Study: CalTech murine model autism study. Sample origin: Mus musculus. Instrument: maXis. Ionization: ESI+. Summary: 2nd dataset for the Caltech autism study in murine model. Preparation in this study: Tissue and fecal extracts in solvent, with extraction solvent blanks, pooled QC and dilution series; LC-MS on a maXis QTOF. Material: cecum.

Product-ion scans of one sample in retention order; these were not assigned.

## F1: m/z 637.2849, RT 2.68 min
(129.1022, 180) (164.0706, 217) (166.0856, 223) (271.1462, 171) (287.1360, 124) (307.1668, 143) (309.1266, 127) (310.1333, 146) (311.1392, 999) (312.1455, 192) (313.1246, 155) (313.1512, 208) (337.1187, 127) (339.1313, 242) (340.1386, 168) (385.1403, 164) (387.2007, 130) (452.2183, 943) (453.2233, 372) (478.2032, 251) (579.7053, 133) (593.2963, 434) (594.3104, 226) (619.2546, 217) (619.2858, 465) (620.2781, 316) (635.3035, 146) (637.2910, 962)

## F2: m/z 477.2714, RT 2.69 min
(110.0739, 176) (116.0703, 213) (120.0794, 439) (137.0671, 155) (143.1223, 146) (157.0882, 150) (185.0547, 159) (187.1435, 664) (201.1306, 146) (210.0529, 180) (215.1163, 217) (215.1384, 635) (244.0578, 155) (263.1384, 836) (280.2240, 184) (289.0459, 163) (309.0230, 176) (319.1147, 176) (362.2078, 389) (395.8918, 242) (436.1913, 217) (466.6847, 159) (472.7809, 184) (474.2713, 167) (475.0937, 171) (475.2134, 171) (475.2641, 213) (477.2744, 999)

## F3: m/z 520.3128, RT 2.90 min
(86.0970, 667) (120.0822, 172) (137.0617, 172) (140.0665, 213) (143.1165, 532) (166.0942, 192) (171.1128, 610) (185.1674, 229) (197.1248, 201) (204.0915, 172) (227.1045, 176) (270.1827, 999) (289.1403, 184) (294.1390, 184) (295.1060, 172) (318.1822, 197) (383.2644, 852) (384.2723, 246) (435.2583, 315) (435.7589, 389) (438.1382, 229) (498.4844, 217) (503.2106, 197) (507.1280, 221) (507.4966, 197) (517.2557, 258) (518.2727, 188) (520.3100, 880)

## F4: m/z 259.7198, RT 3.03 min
(93.0695, 96) (97.1050, 110) (107.0616, 113) (109.0899, 80) (116.0038, 100) (121.1036, 93) (147.0862, 113) (147.1136, 129) (149.1285, 113) (175.1408, 86) (182.1614, 103) (185.1313, 83) (196.1707, 93) (198.1396, 123) (201.1644, 136) (205.0352, 86) (207.2199, 116) (211.1781, 96) (233.2001, 179) (234.1813, 129) (242.2123, 889) (247.1215, 110) (249.0640, 80) (250.7158, 999) (251.2155, 654) (254.0861, 90) (254.2092, 93) (259.7190, 116)

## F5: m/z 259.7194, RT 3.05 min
(82.0713, 271) (84.0763, 164) (106.0965, 135) (125.1020, 152) (130.0822, 152) (133.0903, 135) (139.1193, 248) (159.1336, 198) (169.1566, 169) (173.1337, 203) (175.1424, 175) (176.1568, 152) (178.1420, 169) (185.0804, 203) (187.1564, 192) (199.0781, 147) (210.1560, 152) (215.1031, 186) (215.1831, 135) (224.1947, 152) (230.8241, 164) (237.2061, 135) (241.0983, 169) (242.2089, 615) (250.7224, 615) (251.2120, 999) (251.7145, 305) (259.7190, 361)

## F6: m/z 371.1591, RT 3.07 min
(86.0988, 64) (110.0732, 57) (111.0061, 77) (124.0391, 57) (133.0989, 64) (143.0149, 64) (169.1353, 84) (170.0186, 68) (173.0917, 71) (223.0504, 61) (227.0894, 61) (240.1138, 116) (246.9284, 105) (251.1186, 89) (263.0685, 68) (270.0209, 66) (275.1619, 82) (276.0908, 68) (289.0891, 57) (304.6750, 82) (307.1075, 59) (353.0805, 75) (359.1940, 96) (359.7740, 77) (368.8542, 71) (369.1801, 93) (369.2166, 125) (371.1636, 999)

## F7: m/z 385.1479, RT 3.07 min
(86.0951, 49) (118.0863, 64) (136.0753, 79) (137.0562, 51) (139.0959, 44) (149.0583, 54) (152.0452, 46) (180.9609, 54) (181.1131, 56) (233.0820, 46) (247.0703, 46) (253.0175, 52) (253.1405, 52) (264.0182, 49) (265.0631, 62) (294.2202, 57) (297.2167, 62) (301.1783, 56) (320.1572, 47) (335.1647, 57) (341.0822, 79) (347.6836, 56) (352.6805, 47) (354.1275, 49) (371.1240, 64) (383.1467, 54) (383.2069, 84) (385.1442, 999)

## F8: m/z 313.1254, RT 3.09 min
(99.0812, 71) (113.0313, 71) (121.0916, 63) (124.9922, 66) (130.9916, 66) (137.0188, 77) (137.1152, 74) (145.1080, 112) (149.0591, 217) (153.0739, 66) (171.1152, 110) (195.1149, 77) (213.1284, 85) (214.0310, 74) (219.0028, 140) (251.1232, 66) (252.1484, 71) (253.1804, 71) (254.0242, 115) (256.2100, 91) (260.9337, 71) (273.7463, 71) (290.0154, 69) (290.6810, 77) (293.7804, 80) (301.2454, 71) (311.1740, 107) (313.1235, 999)

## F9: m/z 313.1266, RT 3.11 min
(80.0566, 50) (110.0715, 58) (149.0645, 116) (170.1024, 50) (193.0480, 50) (197.9497, 58) (207.0283, 48) (213.0680, 64) (214.0992, 70) (217.0721, 60) (231.1222, 72) (235.1546, 136) (239.0516, 48) (250.1797, 64) (255.0985, 72) (257.1840, 48) (270.1147, 70) (271.1170, 56) (275.1991, 98) (280.1234, 68) (283.0959, 48) (302.7685, 50) (303.1451, 54) (307.1670, 86) (308.1235, 52) (311.1583, 88) (311.1960, 76) (313.1259, 999)

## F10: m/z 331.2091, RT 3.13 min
(85.0655, 72) (107.0476, 110) (121.1064, 63) (122.0614, 83) (124.0439, 88) (124.0655, 79) (137.0597, 108) (159.0957, 74) (205.0974, 79) (206.1122, 70) (223.0998, 103) (227.0813, 63) (246.1056, 108) (251.1716, 92) (277.2320, 108) (288.0747, 85) (293.0919, 103) (295.1092, 79) (297.1710, 110) (300.1695, 103) (304.7088, 77) (308.2200, 74) (311.0984, 124) (311.1541, 67) (315.1930, 175) (324.1406, 67) (329.1981, 83) (331.2100, 999)

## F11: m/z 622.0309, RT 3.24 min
(120.0796, 106) (136.0747, 178) (166.0921, 106) (198.0750, 80) (200.1375, 102) (205.1597, 72) (210.1131, 74) (281.1232, 76) (315.0644, 119) (318.2050, 87) (332.9366, 80) (343.1180, 76) (370.1398, 74) (465.0339, 76) (505.0542, 78) (535.2183, 82) (540.0007, 108) (543.8654, 74) (550.1320, 76) (558.0016, 82) (577.7657, 76) (581.7125, 74) (605.7346, 76) (616.2193, 76) (619.2986, 108) (619.3698, 113) (619.7938, 100) (622.0231, 999)

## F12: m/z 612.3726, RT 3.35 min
(86.0973, 292) (120.0807, 161) (130.0864, 158) (140.1456, 174) (143.1100, 165) (157.1339, 366) (159.0921, 174) (171.1100, 158) (180.0928, 140) (183.1135, 174) (204.1318, 299) (215.1355, 143) (242.1513, 362) (243.1446, 137) (296.1953, 134) (301.1504, 143) (343.1673, 165) (355.2340, 146) (398.2035, 149) (452.1426, 146) (466.2337, 250) (468.2410, 216) (568.2183, 134) (591.3128, 134) (609.2070, 161) (609.3347, 283) (610.2810, 180) (612.3706, 999)

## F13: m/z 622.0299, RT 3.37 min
(86.0990, 81) (183.0644, 63) (201.0975, 50) (207.1100, 51) (229.1591, 68) (232.1763, 48) (244.9304, 52) (266.0821, 54) (271.0139, 55) (287.9522, 52) (291.1725, 58) (295.0620, 46) (331.9510, 45) (385.2082, 54) (442.2221, 48) (454.6557, 54) (477.2478, 50) (477.9926, 55) (551.2523, 48) (567.0582, 50) (580.2997, 84) (601.1254, 73) (608.5776, 48) (619.3008, 79) (619.3439, 109) (619.6599, 52) (620.1561, 68) (622.0300, 999)

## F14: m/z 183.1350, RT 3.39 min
(97.9698, 148) (113.9577, 62) (131.9745, 245) (140.0636, 105) (141.9589, 140) (143.9901, 82) (156.1421, 66) (159.9422, 86) (159.9699, 439) (160.9698, 152) (167.1477, 47) (178.0544, 136) (183.1369, 999)

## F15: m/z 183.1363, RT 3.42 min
(97.1029, 28) (97.9694, 58) (113.9606, 51) (131.9745, 51) (138.9301, 31) (141.9601, 171) (152.0424, 68) (159.9700, 490) (160.0690, 42) (160.9660, 33) (161.1142, 24) (164.0718, 56) (166.9626, 35) (167.0110, 31) (172.9029, 24) (183.1362, 999)

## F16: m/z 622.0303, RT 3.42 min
(86.0900, 92) (129.0977, 73) (163.0734, 68) (180.1039, 118) (201.1235, 84) (240.1416, 73) (271.7320, 90) (294.0968, 66) (316.1144, 66) (329.1507, 83) (377.1288, 68) (452.2216, 70) (453.2216, 79) (456.2212, 83) (522.6516, 97) (534.1978, 81) (547.1351, 77) (558.0265, 83) (577.5983, 86) (578.3053, 127) (578.6177, 68) (597.3129, 68) (602.3076, 68) (616.7856, 103) (619.3484, 81) (619.6038, 66) (620.3075, 94) (622.0284, 999)

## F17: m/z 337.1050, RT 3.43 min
(152.0530, 110) (158.0745, 110) (161.1314, 120) (174.0485, 163) (199.0229, 144) (201.0189, 197) (203.1506, 110) (207.0993, 135) (208.0529, 207) (219.1378, 110) (246.1327, 245) (247.0664, 130) (253.1514, 154) (254.9200, 115) (255.0946, 144) (268.0340, 144) (279.1999, 154) (286.0474, 115) (293.0206, 120) (302.0440, 125) (315.0368, 139) (316.0779, 130) (319.2563, 125) (321.2150, 125) (322.2457, 130) (334.1331, 159) (334.7189, 221) (337.1074, 999)

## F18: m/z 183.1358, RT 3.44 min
(97.9675, 187) (123.0850, 101) (141.9414, 78) (141.9592, 369) (143.9777, 101) (143.9999, 117) (149.9891, 93) (156.1371, 47) (158.9086, 78) (159.9377, 93) (159.9696, 999) (161.0982, 82) (161.9741, 97) (179.9798, 120)

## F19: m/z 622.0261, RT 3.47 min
(86.0981, 55) (116.0673, 55) (120.0829, 85) (164.0710, 55) (204.0821, 72) (205.0898, 75) (213.1253, 52) (247.9337, 67) (289.9399, 60) (312.1414, 85) (397.2619, 52) (404.7216, 54) (448.3482, 122) (462.2082, 61) (500.1677, 54) (540.0079, 64) (573.5817, 55) (581.1874, 52) (585.1924, 52) (592.9892, 61) (593.6754, 52) (598.0629, 57) (611.7531, 57) (612.7211, 69) (619.2911, 116) (620.2512, 112) (620.3772, 78) (622.0294, 999)

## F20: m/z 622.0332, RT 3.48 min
(129.1042, 70) (147.0728, 75) (148.1285, 62) (161.0744, 118) (180.0994, 108) (182.9653, 60) (185.0742, 57) (191.1161, 57) (215.1469, 59) (255.1062, 82) (276.0935, 62) (279.0841, 75) (302.1494, 74) (305.1810, 70) (376.1903, 74) (388.1700, 57) (419.1265, 59) (428.2211, 62) (480.2189, 82) (491.0654, 62) (491.1179, 72) (527.0768, 69) (540.0038, 96) (583.2050, 69) (605.8286, 70) (616.5333, 75) (619.3056, 131) (622.0289, 999)

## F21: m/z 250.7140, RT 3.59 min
(113.1148, 373) (117.0711, 333) (118.0067, 346) (123.0765, 306) (126.0258, 266) (130.0627, 280) (135.0045, 440) (135.1072, 440) (136.0526, 400) (139.0382, 280) (149.0087, 373) (173.1343, 280) (174.9938, 306) (179.1488, 386) (192.1565, 493) (198.1595, 333) (200.1525, 306) (204.1234, 400) (212.1243, 266) (213.0904, 453) (213.1830, 480) (215.0170, 253) (217.0713, 666) (233.1980, 879) (235.1530, 400) (242.2130, 999) (249.0905, 306) (249.1834, 306)

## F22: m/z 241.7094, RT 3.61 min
(81.0529, 557) (92.0743, 837) (92.0929, 906) (93.0701, 953) (105.0433, 604) (105.0692, 743) (106.0956, 999) (109.1047, 465) (123.0386, 837) (123.1149, 581) (130.0921, 604) (130.1236, 557) (133.1013, 627) (135.1244, 604) (144.0953, 720) (147.1205, 697) (149.0073, 604) (150.0607, 651) (157.1018, 511) (172.1383, 720) (179.1520, 767) (180.0788, 465) (210.1328, 442) (214.1841, 767) (218.1726, 976) (228.1603, 953) (233.2007, 581) (234.1963, 557)

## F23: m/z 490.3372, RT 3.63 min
(86.0967, 109) (120.0798, 92) (133.1008, 102) (157.0866, 157) (161.1379, 114) (193.0848, 80) (213.1609, 152) (238.2219, 73) (240.0603, 80) (253.7389, 75) (260.1999, 73) (265.2232, 90) (303.1725, 97) (309.0356, 73) (342.1520, 82) (355.1053, 80) (369.1409, 82) (439.3630, 116) (441.3476, 150) (450.0695, 92) (450.1919, 94) (457.3727, 111) (475.3902, 157) (476.3761, 75) (478.7248, 99) (487.3136, 133) (488.2842, 92) (490.3370, 999)

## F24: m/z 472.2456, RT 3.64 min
(81.0426, 49) (116.0582, 53) (121.0644, 51) (124.0761, 60) (125.0862, 68) (134.0950, 48) (155.1187, 56) (165.0530, 54) (168.0657, 73) (173.1309, 63) (177.1531, 59) (180.1013, 999) (181.1036, 272) (205.0399, 54) (226.1253, 49) (303.1685, 179) (345.1473, 118) (347.1260, 70) (347.1594, 492) (348.1443, 165) (348.1795, 60) (363.0924, 49) (384.2320, 63) (389.1541, 53) (459.1212, 51) (470.1647, 59) (470.2974, 74) (472.2437, 772)

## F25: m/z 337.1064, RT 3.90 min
(81.0344, 93) (86.0971, 97) (110.0192, 118) (130.0862, 90) (149.0573, 83) (168.9923, 80) (173.1320, 104) (177.0601, 76) (228.1663, 83) (229.1604, 83) (239.1526, 86) (243.1118, 80) (247.1729, 128) (251.1640, 80) (254.1091, 93) (267.0953, 80) (275.1592, 138) (280.9390, 76) (291.1870, 86) (294.2642, 80) (315.1580, 97) (317.2002, 104) (318.2170, 128) (318.7238, 90) (324.1777, 211) (335.1846, 83) (335.2342, 138) (337.1042, 999)

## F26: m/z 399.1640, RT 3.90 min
(148.1253, 122) (149.0918, 127) (178.8593, 171) (195.0983, 136) (206.0850, 161) (207.0754, 117) (216.0327, 146) (218.1197, 132) (228.1470, 127) (249.7874, 166) (257.0929, 117) (261.1894, 127) (269.1227, 136) (310.1221, 156) (312.1047, 180) (319.0927, 122) (321.1029, 185) (325.1638, 180) (338.6769, 161) (347.1255, 132) (356.9253, 156) (361.2833, 239) (375.2549, 219) (382.1794, 141) (389.1784, 166) (397.1143, 127) (397.2465, 288) (399.1614, 999)

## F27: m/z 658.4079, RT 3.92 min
(173.1204, 126) (272.1262, 126) (361.1240, 169) (396.0542, 116) (465.2518, 143) (475.1843, 116) (493.1884, 169) (526.3938, 116) (542.2526, 242) (542.4202, 209) (543.4221, 216) (557.2176, 120) (560.4418, 620) (561.4445, 236) (567.5575, 149) (578.4483, 999) (578.7702, 113) (579.4590, 392) (580.4624, 186) (607.2556, 120) (623.2137, 159) (624.3250, 113) (625.2718, 123) (633.3085, 116) (647.2139, 153) (655.0726, 202) (655.2747, 143) (658.4012, 285)

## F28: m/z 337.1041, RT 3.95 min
(91.0549, 146) (112.0877, 115) (123.0428, 125) (123.1155, 125) (140.0482, 120) (152.0733, 110) (157.0375, 166) (164.1091, 135) (177.1254, 141) (199.9858, 161) (212.9981, 151) (217.0182, 130) (231.0372, 166) (249.0942, 191) (270.1912, 130) (273.1902, 125) (284.8375, 120) (291.2486, 141) (303.1209, 171) (303.2081, 125) (303.6783, 201) (311.8977, 125) (318.2166, 161) (328.1922, 166) (333.2053, 130) (335.1438, 141) (335.2155, 256) (337.1008, 999)

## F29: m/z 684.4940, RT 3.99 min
(136.0772, 29) (143.1230, 24) (201.1276, 39) (206.1167, 435) (223.1428, 24) (239.1814, 24) (241.1548, 29) (277.1891, 37) (328.3344, 26) (337.0950, 25) (356.3322, 24) (358.0732, 25) (457.2262, 28) (462.3552, 31) (520.1490, 28) (533.6151, 24) (552.5383, 24) (570.2042, 24) (584.3064, 28) (589.2275, 24) (625.8443, 24) (640.7866, 32) (649.4781, 29) (662.0294, 31) (666.4822, 76) (667.4824, 33) (682.8853, 31) (684.4914, 999)

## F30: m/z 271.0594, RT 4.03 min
(105.0702, 58) (115.0500, 66) (128.0613, 74) (135.1197, 58) (145.1079, 99) (152.0644, 55) (155.9856, 63) (158.0719, 88) (159.1236, 60) (161.0799, 71) (169.1017, 55) (176.0755, 33) (178.0017, 52) (185.0074, 74) (187.0771, 63) (189.1055, 66) (198.0585, 77) (214.0991, 93) (215.1723, 55) (224.1507, 52) (225.0994, 71) (239.1131, 102) (245.1932, 55) (250.0033, 66) (255.1620, 74) (255.2104, 58) (260.0435, 38) (271.0634, 999)
